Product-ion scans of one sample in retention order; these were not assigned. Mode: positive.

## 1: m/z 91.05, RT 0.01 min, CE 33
m=72.08 h=2
m=72.97 h=12
m=73.89 h=4
m=90.88 h=100

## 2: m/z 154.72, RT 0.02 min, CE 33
m=94.93 h=5
m=98.93 h=3
m=107.97 h=3
m=109.11 h=19
m=109.97 h=11
m=112.93 h=3
m=118.93 h=3
m=121.96 h=6
m=122.84 h=4
m=125.95 h=6
m=127.08 h=5
m=135.77 h=59
m=136.90 h=100
m=137.93 h=9
m=155.06 h=8

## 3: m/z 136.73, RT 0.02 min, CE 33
m=117.91 h=4
m=118.81 h=100
m=136.89 h=4

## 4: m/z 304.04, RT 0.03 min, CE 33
m=111.05 h=3
m=198.98 h=28
m=285.35 h=4
m=286.36 h=35
m=287.07 h=100

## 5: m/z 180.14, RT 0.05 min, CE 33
m=123.10 h=5
m=131.87 h=5
m=132.93 h=75
m=134.02 h=79
m=134.97 h=20
m=146.93 h=9
m=151.01 h=4
m=152.03 h=3
m=160.96 h=12
m=162.01 h=18
m=162.95 h=100
m=180.11 h=3

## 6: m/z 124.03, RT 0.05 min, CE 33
m=67.85 h=8
m=106.95 h=100
m=123.90 h=49

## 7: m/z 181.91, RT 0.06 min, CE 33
m=133.04 h=52
m=133.99 h=100
m=135.05 h=41
m=136.01 h=6
m=153.10 h=2
m=160.94 h=2
m=162.01 h=3
m=163.20 h=8
m=164.01 h=21
m=165.11 h=5

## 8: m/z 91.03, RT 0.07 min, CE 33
m=61.90 h=2
m=73.01 h=9
m=73.96 h=2
m=90.89 h=100

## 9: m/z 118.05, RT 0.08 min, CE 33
m=71.92 h=4
m=74.03 h=1
m=74.81 h=3
m=84.99 h=2
m=88.95 h=1
m=89.91 h=1
m=90.90 h=1
m=98.83 h=2
m=99.87 h=4
m=101.00 h=4
m=117.87 h=100

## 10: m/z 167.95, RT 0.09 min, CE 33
m=107.02 h=3
m=120.94 h=34
m=122.10 h=21
m=123.04 h=7
m=125.00 h=5
m=130.94 h=4
m=131.95 h=5
m=134.84 h=8
m=135.92 h=5
m=138.91 h=15
m=139.98 h=28
m=141.08 h=3
m=149.16 h=60
m=149.99 h=100
m=151.03 h=82
m=168.04 h=4

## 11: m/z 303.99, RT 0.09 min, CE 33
m=111.06 h=4
m=199.13 h=29
m=286.34 h=26
m=286.99 h=100

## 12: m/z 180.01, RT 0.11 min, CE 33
m=122.98 h=4
m=132.06 h=7
m=132.93 h=41
m=133.93 h=41
m=135.01 h=13
m=146.92 h=8
m=150.99 h=8
m=151.98 h=3
m=161.00 h=15
m=162.01 h=18
m=163.03 h=100
m=180.16 h=4

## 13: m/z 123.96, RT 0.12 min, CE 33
m=67.90 h=8
m=106.16 h=6
m=106.80 h=100
m=123.92 h=55

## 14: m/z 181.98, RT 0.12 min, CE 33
m=133.06 h=55
m=134.10 h=100
m=135.03 h=44
m=136.05 h=4
m=148.85 h=2
m=161.99 h=4
m=163.08 h=8
m=163.91 h=35
m=165.09 h=6

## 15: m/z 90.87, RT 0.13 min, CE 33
m=61.90 h=8
m=72.96 h=10
m=90.85 h=100

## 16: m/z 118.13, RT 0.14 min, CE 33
m=71.85 h=4
m=73.97 h=1
m=74.90 h=2
m=84.99 h=1
m=98.93 h=2
m=99.79 h=5
m=100.97 h=4
m=117.97 h=100

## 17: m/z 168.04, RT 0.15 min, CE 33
m=107.10 h=2
m=120.20 h=2
m=120.91 h=14
m=122.02 h=12
m=122.90 h=4
m=132.01 h=4
m=134.94 h=9
m=138.41 h=3
m=139.14 h=6
m=140.13 h=13
m=148.92 h=24
m=149.85 h=100
m=151.02 h=58
m=167.98 h=4

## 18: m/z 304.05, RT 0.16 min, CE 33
m=111.03 h=2
m=198.57 h=4
m=199.22 h=17
m=285.50 h=3
m=286.28 h=10
m=286.99 h=100

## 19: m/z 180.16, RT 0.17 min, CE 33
m=123.07 h=3
m=132.00 h=7
m=132.94 h=62
m=134.03 h=76
m=135.02 h=20
m=147.04 h=3
m=147.97 h=2
m=150.93 h=6
m=152.19 h=2
m=160.98 h=9
m=162.05 h=20
m=163.01 h=100
m=180.10 h=3

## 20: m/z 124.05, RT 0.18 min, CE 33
m=56.90 h=2
m=67.87 h=8
m=94.87 h=2
m=106.23 h=8
m=106.92 h=100
m=123.97 h=51

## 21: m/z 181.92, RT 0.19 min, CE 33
m=132.99 h=50
m=134.00 h=100
m=135.06 h=42
m=136.05 h=5
m=148.87 h=2
m=160.85 h=2
m=161.90 h=3
m=163.04 h=7
m=163.91 h=28
m=165.05 h=4

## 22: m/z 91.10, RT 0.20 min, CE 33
m=72.03 h=2
m=72.86 h=15
m=73.83 h=9
m=90.99 h=100

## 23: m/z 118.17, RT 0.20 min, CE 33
m=71.89 h=3
m=74.08 h=1
m=74.96 h=2
m=84.83 h=1
m=90.03 h=1
m=90.90 h=1
m=98.96 h=1
m=99.86 h=3
m=100.97 h=3
m=117.91 h=100

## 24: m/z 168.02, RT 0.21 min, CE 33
m=120.97 h=22
m=121.95 h=14
m=122.92 h=8
m=125.02 h=4
m=131.97 h=3
m=134.88 h=9
m=135.96 h=2
m=138.99 h=10
m=140.01 h=17
m=148.08 h=2
m=149.13 h=35
m=149.93 h=100
m=151.04 h=68
m=168.05 h=4

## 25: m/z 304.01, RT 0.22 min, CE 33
m=111.00 h=2
m=199.12 h=22
m=286.86 h=100

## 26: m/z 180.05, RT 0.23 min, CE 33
m=123.04 h=4
m=132.14 h=8
m=132.99 h=48
m=134.03 h=52
m=135.07 h=13
m=146.93 h=5
m=151.01 h=9
m=151.95 h=3
m=161.01 h=12
m=161.97 h=14
m=163.07 h=100
m=179.99 h=3

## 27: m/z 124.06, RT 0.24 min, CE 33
m=67.90 h=7
m=94.94 h=2
m=106.91 h=100
m=123.90 h=46

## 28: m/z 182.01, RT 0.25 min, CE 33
m=132.99 h=46
m=134.05 h=100
m=134.96 h=45
m=136.01 h=6
m=148.87 h=3
m=162.03 h=4
m=163.17 h=11
m=163.89 h=37
m=164.99 h=5

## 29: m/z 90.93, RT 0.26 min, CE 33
m=61.92 h=6
m=72.86 h=11
m=73.99 h=2
m=90.94 h=100

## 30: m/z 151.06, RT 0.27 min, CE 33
m=88.91 h=6
m=104.99 h=4
m=106.97 h=6
m=109.11 h=7
m=121.94 h=15
m=122.90 h=100
m=124.07 h=20
m=130.94 h=6
m=131.87 h=56
m=132.88 h=55
m=134.06 h=6
m=149.37 h=3
m=151.03 h=40

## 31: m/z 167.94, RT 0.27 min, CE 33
m=106.94 h=3
m=121.03 h=26
m=122.06 h=13
m=123.06 h=4
m=130.99 h=3
m=131.96 h=2
m=134.87 h=9
m=138.99 h=10
m=140.07 h=14
m=148.96 h=33
m=149.93 h=100
m=151.14 h=51
m=167.96 h=3

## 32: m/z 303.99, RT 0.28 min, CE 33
m=111.07 h=2
m=199.15 h=21
m=285.22 h=2
m=286.29 h=17
m=286.95 h=100

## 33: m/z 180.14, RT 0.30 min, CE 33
m=123.11 h=4
m=132.23 h=8
m=132.94 h=54
m=133.99 h=72
m=134.97 h=22
m=146.95 h=4
m=150.90 h=4
m=152.09 h=3
m=160.83 h=11
m=161.93 h=14
m=163.00 h=100

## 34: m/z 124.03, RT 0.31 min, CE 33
m=67.89 h=8
m=105.96 h=4
m=106.95 h=100
m=123.86 h=51

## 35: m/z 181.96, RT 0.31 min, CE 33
m=133.03 h=49
m=134.06 h=100
m=135.10 h=39
m=136.11 h=4
m=162.09 h=3
m=163.23 h=9
m=163.98 h=29
m=165.14 h=5

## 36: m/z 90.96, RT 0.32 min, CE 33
m=61.93 h=3
m=72.92 h=12
m=73.87 h=6
m=90.90 h=100

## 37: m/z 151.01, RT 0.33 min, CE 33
m=88.99 h=6
m=104.05 h=2
m=105.07 h=2
m=106.88 h=7
m=109.01 h=6
m=121.99 h=15
m=123.03 h=100
m=124.02 h=13
m=131.21 h=8
m=131.94 h=51
m=132.95 h=44
m=134.03 h=4
m=151.00 h=41

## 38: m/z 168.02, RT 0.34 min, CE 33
m=84.92 h=2
m=107.14 h=2
m=108.85 h=2
m=120.99 h=28
m=122.15 h=14
m=123.09 h=8
m=125.01 h=3
m=130.98 h=2
m=131.90 h=4
m=134.82 h=5
m=135.90 h=3
m=138.88 h=10
m=140.11 h=19
m=140.94 h=3
m=147.90 h=2
m=148.99 h=29
m=149.98 h=100
m=150.98 h=86
m=168.11 h=4

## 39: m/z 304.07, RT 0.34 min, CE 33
m=110.93 h=3
m=199.13 h=21
m=286.16 h=13
m=286.86 h=100

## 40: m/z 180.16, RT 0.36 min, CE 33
m=122.96 h=3
m=131.89 h=5
m=132.91 h=58
m=133.99 h=77
m=134.92 h=21
m=147.01 h=3
m=151.01 h=4
m=151.99 h=2
m=160.92 h=12
m=161.97 h=17
m=162.92 h=100
m=180.11 h=3

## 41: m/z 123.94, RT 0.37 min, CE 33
m=67.80 h=7
m=94.97 h=2
m=106.86 h=100
m=123.96 h=48

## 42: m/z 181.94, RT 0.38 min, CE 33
m=133.05 h=52
m=133.96 h=100
m=135.01 h=42
m=136.07 h=6
m=148.97 h=3
m=161.86 h=3
m=163.24 h=13
m=163.91 h=31
m=165.01 h=5

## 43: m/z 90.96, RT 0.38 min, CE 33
m=61.95 h=2
m=72.88 h=13
m=73.93 h=3
m=90.92 h=100

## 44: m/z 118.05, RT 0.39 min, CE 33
m=71.80 h=4
m=73.83 h=1
m=74.73 h=1
m=84.92 h=1
m=89.96 h=1
m=98.86 h=2
m=99.87 h=4
m=100.94 h=3
m=117.88 h=100

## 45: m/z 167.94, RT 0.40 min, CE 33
m=106.95 h=2
m=110.88 h=3
m=120.88 h=28
m=122.09 h=13
m=123.00 h=6
m=129.84 h=2
m=131.93 h=3
m=135.01 h=6
m=138.92 h=12
m=140.14 h=16
m=141.07 h=2
m=148.97 h=35
m=149.98 h=100
m=151.06 h=65
m=168.03 h=5

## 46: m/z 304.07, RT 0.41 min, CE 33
m=110.99 h=3
m=198.97 h=25
m=286.37 h=34
m=287.01 h=100

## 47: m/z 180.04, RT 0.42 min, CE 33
m=123.00 h=5
m=132.07 h=5
m=133.08 h=43
m=134.09 h=50
m=135.05 h=15
m=146.92 h=4
m=150.89 h=6
m=152.02 h=4
m=160.92 h=15
m=161.99 h=20
m=163.13 h=100
m=180.02 h=3

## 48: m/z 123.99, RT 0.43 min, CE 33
m=67.88 h=7
m=105.88 h=3
m=106.84 h=100
m=124.00 h=47

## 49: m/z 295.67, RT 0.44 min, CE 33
m=171.41 h=2
m=212.08 h=7
m=221.14 h=9
m=222.28 h=5
m=239.10 h=3
m=243.23 h=2
m=249.06 h=5
m=250.00 h=3
m=250.96 h=4
m=253.00 h=3
m=259.66 h=2
m=261.16 h=6
m=262.85 h=69
m=263.94 h=12
m=267.05 h=6
m=268.89 h=2
m=276.84 h=100
m=277.96 h=49
m=279.24 h=12
m=280.81 h=60
m=282.01 h=5
m=295.81 h=3

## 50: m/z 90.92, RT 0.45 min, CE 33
m=61.86 h=4
m=72.83 h=16
m=73.94 h=6
m=90.95 h=100

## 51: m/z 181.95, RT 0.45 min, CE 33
m=132.93 h=47
m=134.01 h=100
m=134.91 h=43
m=135.90 h=5
m=148.93 h=3
m=160.78 h=2
m=162.00 h=3
m=163.16 h=11
m=163.89 h=29
m=165.08 h=6

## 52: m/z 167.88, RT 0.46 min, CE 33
m=106.89 h=3
m=108.90 h=2
m=120.97 h=31
m=122.01 h=12
m=123.11 h=5
m=125.10 h=3
m=130.95 h=3
m=131.88 h=3
m=134.87 h=6
m=138.94 h=13
m=139.93 h=18
m=148.97 h=38
m=149.92 h=100
m=151.05 h=62
m=167.90 h=7

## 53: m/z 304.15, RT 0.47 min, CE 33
m=199.03 h=21
m=286.28 h=21
m=286.94 h=100

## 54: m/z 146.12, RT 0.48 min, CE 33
m=57.95 h=3
m=71.98 h=46
m=74.94 h=24
m=112.09 h=13
m=126.93 h=2
m=128.94 h=100
m=146.16 h=6

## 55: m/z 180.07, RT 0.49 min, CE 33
m=122.99 h=3
m=132.11 h=6
m=133.02 h=49
m=134.01 h=57
m=135.13 h=14
m=146.73 h=4
m=150.88 h=5
m=152.01 h=3
m=160.89 h=10
m=161.91 h=15
m=163.02 h=100
m=179.93 h=2

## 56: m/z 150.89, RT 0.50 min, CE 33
m=88.97 h=5
m=104.91 h=3
m=106.94 h=7
m=109.05 h=6
m=122.09 h=20
m=123.01 h=98
m=130.82 h=6
m=131.77 h=67
m=132.81 h=100
m=134.02 h=2
m=149.05 h=3
m=151.07 h=50

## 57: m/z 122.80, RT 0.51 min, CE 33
m=95.03 h=2
m=103.94 h=4
m=104.79 h=100
m=123.01 h=50

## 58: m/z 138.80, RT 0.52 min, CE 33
m=68.92 h=5
m=82.93 h=2
m=92.91 h=9
m=94.14 h=2
m=94.90 h=4
m=96.94 h=3
m=110.28 h=3
m=111.12 h=6
m=119.80 h=12
m=120.84 h=100
m=121.62 h=3
m=129.46 h=11
m=139.04 h=36

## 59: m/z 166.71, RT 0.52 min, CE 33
m=120.98 h=7
m=134.90 h=17
m=139.14 h=3
m=148.78 h=100
m=166.68 h=8

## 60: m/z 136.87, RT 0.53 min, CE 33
m=80.93 h=3
m=88.87 h=11
m=89.90 h=12
m=90.95 h=4
m=93.06 h=33
m=94.95 h=4
m=100.05 h=4
m=103.06 h=3
m=103.93 h=3
m=107.71 h=8
m=109.01 h=20
m=115.89 h=3
m=117.10 h=4
m=117.77 h=63
m=118.91 h=22
m=136.97 h=100

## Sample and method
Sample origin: Nicotiana tabacum
Material: leaf
Strain: White Burley
Method: LC-MS positive ion mode, Thermo LTQ
Title: M-CMV infected Nicotiana tabacum
